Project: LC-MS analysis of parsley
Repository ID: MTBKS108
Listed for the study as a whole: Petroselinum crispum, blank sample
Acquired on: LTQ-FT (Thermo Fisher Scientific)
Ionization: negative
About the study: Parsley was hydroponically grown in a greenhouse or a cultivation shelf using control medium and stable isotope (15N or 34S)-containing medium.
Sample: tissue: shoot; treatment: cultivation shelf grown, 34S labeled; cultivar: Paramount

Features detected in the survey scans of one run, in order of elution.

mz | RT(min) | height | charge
679.152 | 47.51 | 3.5e4 | 1
927.409 | 47.51 | 3.1e4 | 1
465.198 | 47.51 | 2.8e4 | -
571.240 | 47.51 | 2.7e4 | -
1203.438 | 47.51 | 2.3e4 | -
1031.363 | 47.54 | 1.2e5 | 1
933.420 | 47.54 | 5.1e4 | 1
889.431 | 47.54 | 4.9e4 | -
575.199 | 47.54 | 3.8e4 | -
969.456 | 47.54 | 3.2e4 | 1
941.424 | 47.54 | 2.8e4 | -
1143.492 | 47.54 | 2.5e4 | -
865.697 | 47.54 | 2.4e4 | -
1327.432 | 47.58 | 8.0e4 | 1
1213.292 | 47.58 | 6.4e4 | 1
1243.303 | 47.58 | 5.1e4 | 1
1043.424 | 47.58 | 4.8e4 | -
991.440 | 47.58 | 2.9e4 | -
969.420 | 47.58 | 2.9e4 | 1
649.292 | 47.58 | 2.3e4 | -
467.206 | 47.62 | 1.1e5 | 1
993.478 | 47.62 | 9.4e4 | 1
918.327 | 47.62 | 9.3e4 | 1
601.236 | 47.62 | 7.5e4 | -
841.409 | 47.62 | 5.2e4 | -
1073.375 | 47.62 | 3.8e4 | -
1013.411 | 47.62 | 3.7e4 | -
887.415 | 47.62 | 3.4e4 | 1
1041.406 | 47.62 | 3.4e4 | -
1329.301 | 47.62 | 2.6e4 | -
1403.661 | 47.62 | 2.2e4 | -
1117.318 | 47.66 | 8.1e4 | -
939.373 | 47.66 | 6.6e4 | -
815.356 | 47.66 | 5.7e4 | -
1175.407 | 47.66 | 3.9e4 | -
911.415 | 47.66 | 3.7e4 | -
615.193 | 47.66 | 3.6e4 | -
513.219 | 47.66 | 2.7e4 | -
877.430 | 47.66 | 2.6e4 | -
591.193 | 47.66 | 2.3e4 | -
1255.304 | 47.70 | 6.9e4 | -
1100.254 | 47.70 | 6.4e4 | 1
777.224 | 47.70 | 4.1e4 | -
1069.343 | 47.70 | 3.5e4 | -
1093.344 | 47.70 | 3.3e4 | -
573.183 | 47.70 | 3.2e4 | -
671.277 | 47.70 | 2.2e4 | -
614.177 | 47.74 | 8.6e4 | -
690.947 | 47.74 | 7.2e4 | -
997.285 | 47.74 | 5.5e4 | -
502.515 | 47.74 | 3.7e4 | -
345.482 | 47.74 | 3.3e4 | -
606.143 | 47.74 | 2.9e4 | -
1067.327 | 47.74 | 2.9e4 | -
129.830 | 47.74 | 2.5e4 | -
649.106 | 47.74 | 2.2e4 | -
1121.300 | 47.78 | 6.7e4 | 1
649.157 | 47.78 | 6.5e4 | -
1299.705 | 47.78 | 3.1e4 | -
1299.631 | 47.82 | 4.9e4 | 1
649.107 | 47.82 | 3.7e4 | -
1043.326 | 47.82 | 3.7e4 | -
368.504 | 47.82 | 2.4e4 | -
1301.239 | 47.86 | 1.1e5 | -
649.119 | 47.86 | 9.6e4 | 1
673.227 | 47.86 | 7.3e4 | -
1301.211 | 47.86 | 6.5e4 | 1
674.488 | 47.86 | 5.6e4 | -
845.085 | 47.86 | 5.2e4 | -
480.494 | 47.86 | 5.0e4 | -
502.510 | 47.86 | 3.5e4 | -
1129.421 | 47.86 | 3.3e4 | -
345.476 | 47.86 | 2.7e4 | -
521.094 | 47.86 | 2.4e4 | -
1120.629 | 47.89 | 1.1e5 | -
677.026 | 47.89 | 1.1e5 | -
516.977 | 47.89 | 1.0e5 | -
1124.128 | 47.89 | 9.9e4 | -
959.689 | 47.89 | 9.4e4 | -
1122.377 | 47.89 | 8.9e4 | -
610.571 | 47.89 | 8.6e4 | -
563.837 | 47.89 | 8.1e4 | -
1127.650 | 47.89 | 8.1e4 | -
846.079 | 47.89 | 7.0e4 | -
1125.886 | 47.89 | 6.6e4 | -
518.840 | 47.89 | 6.3e4 | -
839.172 | 47.89 | 6.3e4 | -
482.104 | 47.89 | 6.2e4 | -
841.135 | 47.89 | 5.7e4 | -
615.796 | 47.89 | 5.6e4 | -
613.696 | 47.89 | 5.5e4 | 2
559.454 | 47.89 | 5.0e4 | -
520.340 | 47.89 | 4.8e4 | -
450.507 | 47.89 | 4.2e4 | -
518.093 | 47.89 | 4.1e4 | -
517.349 | 47.89 | 3.9e4 | -
516.236 | 47.89 | 3.8e4 | -
480.816 | 47.89 | 3.6e4 | -
840.152 | 47.89 | 3.5e4 | -
516.730 | 47.89 | 3.5e4 | -
517.597 | 47.89 | 3.4e4 | -
451.072 | 47.89 | 3.1e4 | -
750.993 | 47.89 | 3.0e4 | -
559.890 | 47.89 | 2.8e4 | -
1300.359 | 47.89 | 2.7e4 | 1
527.077 | 47.89 | 2.5e4 | -
1059.361 | 47.89 | 2.5e4 | -
450.225 | 47.89 | 2.5e4 | -
517.720 | 47.92 | 1.3e5 | -
562.076 | 47.92 | 1.2e5 | -
750.211 | 47.92 | 1.2e5 | -
962.257 | 47.92 | 1.1e5 | -
967.429 | 47.92 | 1.1e5 | -
747.095 | 47.92 | 9.4e4 | -
560.325 | 47.92 | 9.2e4 | -
481.137 | 47.92 | 8.6e4 | -
847.074 | 47.92 | 6.6e4 | -
552.762 | 47.92 | 6.5e4 | -
483.724 | 47.92 | 6.5e4 | -
479.854 | 47.92 | 6.3e4 | -
483.074 | 47.92 | 6.1e4 | -
1348.942 | 47.92 | 5.4e4 | -
1354.017 | 47.92 | 5.3e4 | -
561.638 | 47.92 | 5.2e4 | -
789.649 | 47.92 | 5.0e4 | -
518.467 | 47.92 | 4.9e4 | -
560.763 | 47.92 | 4.9e4 | -
789.636 | 47.92 | 4.9e4 | -
519.589 | 47.92 | 4.8e4 | 2
844.094 | 47.92 | 4.0e4 | -
449.944 | 47.92 | 3.6e4 | -
520.717 | 47.92 | 3.4e4 | -
749.429 | 47.92 | 3.3e4 | -
345.473 | 47.92 | 3.1e4 | -
394.825 | 47.92 | 2.8e4 | -
450.790 | 47.92 | 2.6e4 | -
561.199 | 47.96 | 9.4e4 | -
748.650 | 47.96 | 9.3e4 | -
690.932 | 47.96 | 8.2e4 | -
552.750 | 47.96 | 5.5e4 | -
671.969 | 47.96 | 4.8e4 | -
562.516 | 47.96 | 4.0e4 | -
480.174 | 47.96 | 3.6e4 | -
564.721 | 47.96 | 3.3e4 | -
448.263 | 47.96 | 3.3e4 | -
564.280 | 47.96 | 3.2e4 | -
1302.241 | 47.96 | 3.2e4 | -
745.547 | 47.96 | 2.8e4 | -
163.844 | 47.96 | 2.3e4 | -
675.755 | 48.00 | 7.0e4 | -
966.131 | 48.00 | 5.1e4 | -
1343.906 | 48.00 | 4.9e4 | -
751.777 | 48.00 | 4.1e4 | -
482.427 | 48.00 | 4.0e4 | -
368.512 | 48.00 | 4.0e4 | -
425.202 | 48.00 | 3.3e4 | -
611.610 | 48.00 | 3.3e4 | -
325.157 | 48.00 | 3.1e4 | -
1118.885 | 48.00 | 2.5e4 | -
1033.283 | 48.03 | 1.1e5 | 1
449.382 | 48.03 | 3.2e4 | -
960.972 | 48.03 | 3.1e4 | -
1299.370 | 48.03 | 3.0e4 | -
974.666 | 48.03 | 3.0e4 | -
481.781 | 48.03 | 2.9e4 | -
325.162 | 48.03 | 2.3e4 | -
976.723 | 48.06 | 8.2e4 | -
552.774 | 48.06 | 5.5e4 | -
368.518 | 48.06 | 2.9e4 | -
1105.501 | 48.10 | 4.6e4 | -
1299.960 | 48.13 | 5.5e4 | -
649.109 | 48.17 | 4.7e4 | -
539.213 | 48.17 | 4.5e4 | -
567.339 | 48.17 | 3.6e4 | -
649.167 | 48.17 | 3.0e4 | -
649.100 | 48.17 | 2.5e4 | -
613.250 | 48.21 | 4.7e4 | -
606.143 | 48.21 | 3.2e4 | -
1118.368 | 48.21 | 2.5e4 | -
974.253 | 48.21 | 2.2e4 | -
1141.365 | 48.25 | 1.2e5 | 1
491.213 | 48.25 | 1.1e5 | 1
417.177 | 48.25 | 4.4e4 | -
129.831 | 48.25 | 3.4e4 | -
608.159 | 48.25 | 3.4e4 | -
1009.236 | 48.25 | 3.2e4 | -
712.137 | 48.25 | 2.8e4 | -
907.251 | 48.25 | 2.7e4 | -
999.299 | 48.28 | 1.2e5 | 1
1177.237 | 48.28 | 2.8e4 | -
639.230 | 48.28 | 2.6e4 | -
649.170 | 48.28 | 2.6e4 | -
605.132 | 48.28 | 2.5e4 | -
719.183 | 48.32 | 1.1e5 | 1
783.163 | 48.32 | 5.7e4 | 1
939.269 | 48.32 | 3.9e4 | -
527.083 | 48.32 | 2.5e4 | -
1171.379 | 48.36 | 2.5e4 | -
1095.322 | 48.39 | 1.1e5 | 1
1246.366 | 48.39 | 6.4e4 | 1
